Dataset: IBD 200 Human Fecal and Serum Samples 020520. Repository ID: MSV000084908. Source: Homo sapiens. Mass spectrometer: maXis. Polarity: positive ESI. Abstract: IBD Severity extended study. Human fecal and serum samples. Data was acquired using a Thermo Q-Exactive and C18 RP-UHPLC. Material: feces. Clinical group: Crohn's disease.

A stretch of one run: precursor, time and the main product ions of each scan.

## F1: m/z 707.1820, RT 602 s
123.0410	51
137.0597	46
179.1175	35
197.0783	100
226.9523	44
252.8794	46
253.1036	38
291.1212	50
305.1296	42
551.3255	51

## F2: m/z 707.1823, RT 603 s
123.0411	100
181.0857	100
195.0952	75
197.0775	86
200.9512	69
226.9540	64
237.1128	82
243.9483	61
336.9277	75
365.1895	84

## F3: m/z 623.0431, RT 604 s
331.9503	11
351.9644	11
393.9713	17
413.9787	19
415.9716	11
455.9809	12
475.9939	13
477.9870	32
540.0080	100
558.0144	22

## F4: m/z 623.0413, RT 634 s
216.9252	28
226.9518	27
251.1255	20
415.9769	19
455.9925	20
475.9951	32
477.9892	58
540.0051	100
541.0137	19
558.0205	41

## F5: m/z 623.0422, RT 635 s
158.9629	17
216.9204	31
226.9525	35
413.9752	17
415.9649	15
475.9945	16
477.9902	21
540.0083	81
558.0156	20
623.0353	100

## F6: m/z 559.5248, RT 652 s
80.9476	7
90.9752	11
123.0408	11
158.9660	10
195.1015	10
200.9516	9
216.9215	18
226.9529	18
557.4956	9
559.5177	100

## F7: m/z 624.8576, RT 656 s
216.9237	5
226.9506	11
540.0059	10
558.0252	6
622.0294	100
623.0322	21

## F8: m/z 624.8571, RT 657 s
226.9516	7
540.0056	11
622.0287	100
623.0305	20

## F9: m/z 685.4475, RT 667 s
123.0403	37
158.9640	32
197.0789	15
216.9226	100
218.9260	19
223.0915	16
226.9514	63
342.8670	21
369.1567	15
683.6215	20

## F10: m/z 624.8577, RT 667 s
158.9636	4
216.9225	6
226.9495	12
477.9892	5
540.0091	7
622.0294	100
623.0295	19

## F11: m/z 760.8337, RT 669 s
123.0386	12
195.0988	13
216.9216	24
226.9527	100
237.1041	12
311.1479	12
325.1653	9
352.9011	14
362.9236	14
430.9185	10

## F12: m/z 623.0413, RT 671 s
90.9766	14
158.9632	13
216.9241	44
226.9505	60
351.9618	11
455.9893	12
475.9951	14
477.9895	18
540.0058	100
558.0081	15

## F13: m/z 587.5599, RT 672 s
80.9466	39
123.0415	68
158.9620	39
193.0813	55
200.9518	100
216.9229	86
218.9186	75
226.9479	76
237.1100	46
255.1150	44

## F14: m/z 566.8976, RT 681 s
90.9774	19
123.0409	12
123.0821	10
137.0554	9
158.9644	34
181.0823	10
209.0786	14
216.9218	13
226.9506	100
282.2768	11

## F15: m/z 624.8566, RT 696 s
158.9638	5
216.9229	8
226.9514	15
540.0063	17
558.0161	7
622.0280	100
623.0289	14

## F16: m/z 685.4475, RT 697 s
90.9762	12
123.0387	12
158.9651	19
216.9211	53
218.9194	16
226.9508	53
352.8962	13
683.3680	11
683.6317	13
685.4373	100

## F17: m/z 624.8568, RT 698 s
158.9630	5
216.9228	7
226.9512	14
477.9845	7
540.0078	8
622.0281	100
623.0325	22

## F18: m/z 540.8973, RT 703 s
123.0412	17
195.0975	23
200.9514	100
226.9495	21
237.1077	14
268.9414	15
336.9252	34
538.2632	17
539.2783	25
539.3171	16

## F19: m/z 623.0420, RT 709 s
90.9764	23
123.0422	27
158.9622	23
216.9220	55
218.9197	18
226.9504	100
352.8953	15
540.0040	57
558.0107	25
623.0334	85

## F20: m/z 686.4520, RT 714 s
80.9474	16
123.0412	44
137.0589	20
158.9624	26
197.0781	29
216.9223	80
218.9216	31
226.9520	100
683.6327	16
686.4467	59

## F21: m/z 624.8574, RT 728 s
90.9765	6
158.9639	5
216.9216	11
226.9523	16
455.9855	4
477.9919	5
540.0062	10
558.0178	5
622.0297	100
623.0316	14

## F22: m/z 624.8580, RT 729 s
123.0410	5
158.9630	6
216.9222	9
226.9509	13
393.9758	4
477.9859	4
540.0060	11
558.0170	5
622.0300	100
623.0306	17

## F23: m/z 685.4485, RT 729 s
123.0432	34
158.9624	28
181.0829	24
209.0785	21
216.9235	100
218.9196	26
226.9508	57
237.1160	27
352.8951	27
683.6267	29

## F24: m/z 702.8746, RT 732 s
90.9759	11
158.9656	9
200.9566	9
223.0936	6
226.9508	100
237.1095	8
362.9255	21
430.9152	11
441.2153	8
700.3433	6

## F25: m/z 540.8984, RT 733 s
137.0552	7
181.0865	8
200.9517	100
226.9487	22
237.1109	11
295.1517	9
336.9248	22
404.9170	8
538.2700	8
539.2780	23

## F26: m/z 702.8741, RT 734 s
123.0417	6
158.9646	14
193.0863	7
209.0776	7
216.9239	7
223.0908	6
226.9518	100
295.1515	6
362.9255	14
699.6058	9

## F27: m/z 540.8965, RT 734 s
123.0410	22
181.0834	15
195.1000	16
200.9511	100
216.9220	15
226.9501	22
295.1525	16
336.9255	20
409.2178	14
539.2841	18

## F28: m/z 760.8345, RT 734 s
90.9764	12
123.0420	11
158.9622	23
216.9213	50
226.9512	100
352.8934	27
354.8931	10
362.9261	18
420.8813	20
488.8737	10

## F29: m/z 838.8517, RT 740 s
90.9772	11
123.0400	13
158.9647	20
200.9500	10
226.9517	100
294.9345	12
362.9248	69
430.9138	42
498.9010	13
566.8869	20

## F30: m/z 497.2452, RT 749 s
90.9763	100
123.0412	15
158.9630	71
177.0900	11
179.1034	9
226.9508	47
236.0964	8
251.1250	12
367.1777	12
437.2087	10

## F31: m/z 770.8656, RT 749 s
90.9773	11
123.0411	15
158.9626	12
216.9233	12
226.9513	100
267.1187	9
295.1533	13
336.9259	9
362.9267	17
430.9128	16

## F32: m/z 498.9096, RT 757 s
90.9765	24
123.0420	10
137.0560	6
158.9632	46
181.0841	5
226.9514	100
237.1088	5
311.1471	5
367.1740	4
497.2420	7

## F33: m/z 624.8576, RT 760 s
158.9637	6
216.9243	6
226.9513	15
477.9871	5
540.0068	8
558.0173	4
622.0291	100
623.0327	16

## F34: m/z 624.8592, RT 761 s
90.9750	6
158.9629	8
216.9225	16
226.9495	17
237.1089	4
477.9867	5
540.0046	10
558.0151	5
622.0289	100
623.0300	16

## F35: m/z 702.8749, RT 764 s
90.9762	15
123.0422	6
158.9651	14
179.1041	6
181.0893	5
226.9515	100
237.1055	5
294.9382	10
362.9293	13
699.6227	5

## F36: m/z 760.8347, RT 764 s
158.9653	15
200.9503	9
216.9232	46
226.9520	100
295.1498	10
352.8973	32
362.9234	20
420.8814	26
488.8660	9
757.3824	9

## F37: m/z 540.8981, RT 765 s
83.0584	7
123.0403	9
181.0830	7
200.9520	100
216.9230	10
226.9504	8
253.1065	7
295.1538	8
336.9274	29
539.2800	18

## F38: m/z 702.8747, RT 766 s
137.0564	13
158.9637	24
209.0802	8
226.9517	100
253.1002	7
294.9398	11
362.9246	30
430.9171	7
699.6246	7
700.6332	6

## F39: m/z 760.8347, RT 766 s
158.9633	10
200.9491	15
216.9222	26
218.9162	27
226.9498	100
294.9386	11
352.8979	32
354.8933	14
362.9257	15
420.8863	19

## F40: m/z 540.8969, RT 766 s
90.9756	14
123.0429	12
193.0831	16
200.9530	100
216.9246	11
221.1145	10
237.1081	17
256.2650	17
267.1207	11
284.2955	10

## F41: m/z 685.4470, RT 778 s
90.9767	24
158.9626	23
200.9501	28
216.9223	100
218.9146	31
226.9498	96
237.1122	18
410.8514	26
683.5644	23
683.6318	32

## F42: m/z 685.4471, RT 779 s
90.9770	26
158.9635	68
200.9531	22
216.9234	98
218.9171	39
226.9483	100
297.1279	14
325.1528	15
410.8651	18
683.6364	47

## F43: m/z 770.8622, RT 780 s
123.0415	8
125.0226	6
158.9646	15
163.0739	8
216.9216	10
226.9510	100
310.9279	7
362.9263	37
430.9146	10
768.7307	6

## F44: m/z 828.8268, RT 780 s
158.9622	16
216.9206	19
226.9514	100
352.8940	35
362.9232	17
420.8847	38
422.8826	14
430.9248	14
488.8704	14
556.8654	13

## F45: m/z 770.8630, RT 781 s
90.9759	14
158.9639	11
195.1010	7
200.9491	6
216.9200	11
218.9153	6
226.9521	100
227.9555	7
362.9273	30
430.9201	12

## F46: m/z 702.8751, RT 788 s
90.9769	4
158.9631	17
226.9507	100
294.9384	6
362.9249	20
430.9098	11

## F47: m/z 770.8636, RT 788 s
90.9750	4
158.9642	16
200.9535	9
226.9509	100
294.9376	9
362.9269	33
430.9143	21

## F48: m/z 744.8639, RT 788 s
83.0604	39
158.9636	13
200.9532	32
226.9527	53
336.9266	100
404.9149	70
405.9159	8
472.9009	93
540.8872	36
608.8799	22

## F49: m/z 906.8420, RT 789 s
90.9780	8
158.9622	14
200.9532	8
226.9513	86
294.9384	9
362.9274	45
430.9158	100
498.9000	31
566.8834	17
634.8805	12

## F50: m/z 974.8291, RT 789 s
90.9750	9
158.9630	24
226.9516	84
362.9264	63
430.9172	100
498.9014	33
566.8912	37
572.8538	11
634.8813	15
702.8604	13

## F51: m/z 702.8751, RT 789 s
90.9769	6
158.9639	18
226.9512	100
227.9545	5
294.9392	6
362.9257	15
430.9163	4

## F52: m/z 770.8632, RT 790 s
158.9631	12
226.9519	100
227.9560	4
294.9379	8
362.9257	27
430.9159	20

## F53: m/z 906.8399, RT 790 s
90.9763	6
158.9634	12
226.9525	100
294.9358	8
336.9215	6
362.9256	79
430.9133	82
498.9024	30
566.8909	18
634.8768	6

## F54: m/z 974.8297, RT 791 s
226.9502	47
294.9415	7
362.9257	39
430.9127	100
431.9136	5
498.9044	39
566.8911	33
634.8829	20
702.8651	18
770.8610	9

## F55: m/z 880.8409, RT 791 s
158.9638	19
200.9521	45
226.9523	69
336.9274	100
362.9248	16
404.9154	75
472.9030	79
540.8893	46
582.8701	8
608.8784	39

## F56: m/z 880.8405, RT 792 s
158.9634	8
200.9512	30
226.9514	42
336.9273	100
362.9291	12
404.9170	50
430.9097	7
472.9011	97
540.8908	48
608.8782	38

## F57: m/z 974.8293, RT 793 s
90.9757	7
226.9512	43
294.9386	17
362.9280	39
430.9123	100
431.9142	10
498.9001	35
566.8889	35
634.8746	23
702.8603	15

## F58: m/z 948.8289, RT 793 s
158.9636	22
200.9491	32
226.9510	67
336.9255	77
404.9155	82
430.9098	19
472.9015	100
540.8868	49
608.8793	38
676.8569	21

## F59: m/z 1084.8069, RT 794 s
158.9654	10
226.9508	100
362.9289	13
430.9173	12
472.8995	18
540.8896	37
608.8768	40
676.8621	26
744.8490	35
812.8358	15

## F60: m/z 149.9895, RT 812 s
67.9349	100
68.9354	23
71.9304	11
86.9501	5
90.9051	5

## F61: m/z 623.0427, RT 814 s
331.9540	10
393.9706	17
413.9772	13
415.9710	15
455.9873	13
475.9942	17
477.9901	27
540.0068	100
541.0109	11
558.0164	32

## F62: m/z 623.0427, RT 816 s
331.9521	7
393.9692	18
413.9778	14
415.9711	9
455.9899	17
475.9925	19
477.9901	43
540.0056	100
541.0049	7
558.0186	28
